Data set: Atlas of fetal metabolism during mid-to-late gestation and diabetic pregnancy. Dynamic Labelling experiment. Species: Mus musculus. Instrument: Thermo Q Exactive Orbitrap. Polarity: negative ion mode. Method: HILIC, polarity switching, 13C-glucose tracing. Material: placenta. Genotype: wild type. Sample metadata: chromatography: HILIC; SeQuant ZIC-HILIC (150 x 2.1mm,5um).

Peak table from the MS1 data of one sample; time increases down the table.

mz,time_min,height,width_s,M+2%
135.0332,9.48,6.3e4,30,-
224.0223,9.48,4.7e4,17,-
346.9466,9.48,3.9e4,20,-
545.1702,9.48,3.3e4,17,-
785.1718,9.48,3.3e4,17,-
238.0064,9.48,3.0e4,23,-
73.9134,9.48,3.0e4,17,-
309.9911,9.48,2.8e4,26,-
337.9321,9.48,2.6e4,13,-
145.0969,9.48,2.5e4,36,-
264.0154,9.48,2.2e4,13,-
256.9516,9.48,2.2e4,17,-
135.0356,9.48,2.1e4,23,-
180.0324,9.48,1.6e4,67,-
168.0806,9.48,1.5e4,36,-
79.9556,9.54,2.0e5,13,-
106.9794,9.54,1.9e5,16,-
647.9277,9.54,1.7e5,16,-
565.9533,9.54,1.6e5,16,-
217.9731,9.54,9.2e4,16,-
125.0054,9.54,8.4e4,13,-
543.9429,9.54,8.0e4,16,-
583.9640,9.54,6.8e4,13,-
503.1604,9.54,6.7e4,23,-
645.9197,9.54,6.4e4,16,-
603.9637,9.54,6.2e4,13,-
182.9956,9.54,5.8e4,13,-
609.9606,9.54,5.2e4,13,-
745.9057,9.54,4.8e4,13,-
687.1947,9.54,4.6e4,23,-
668.9880,9.54,4.2e4,16,-
293.9684,9.54,3.8e4,13,-
153.0001,9.54,3.8e4,13,-
641.9195,9.54,3.5e4,13,-
125.0035,9.54,3.4e4,13,-
587.1811,9.54,2.9e4,17,-
315.9500,9.54,2.6e4,13,-
383.1182,9.54,2.3e4,17,-
269.2116,9.54,1.9e4,330,-
567.1524,9.54,1.9e4,20,-
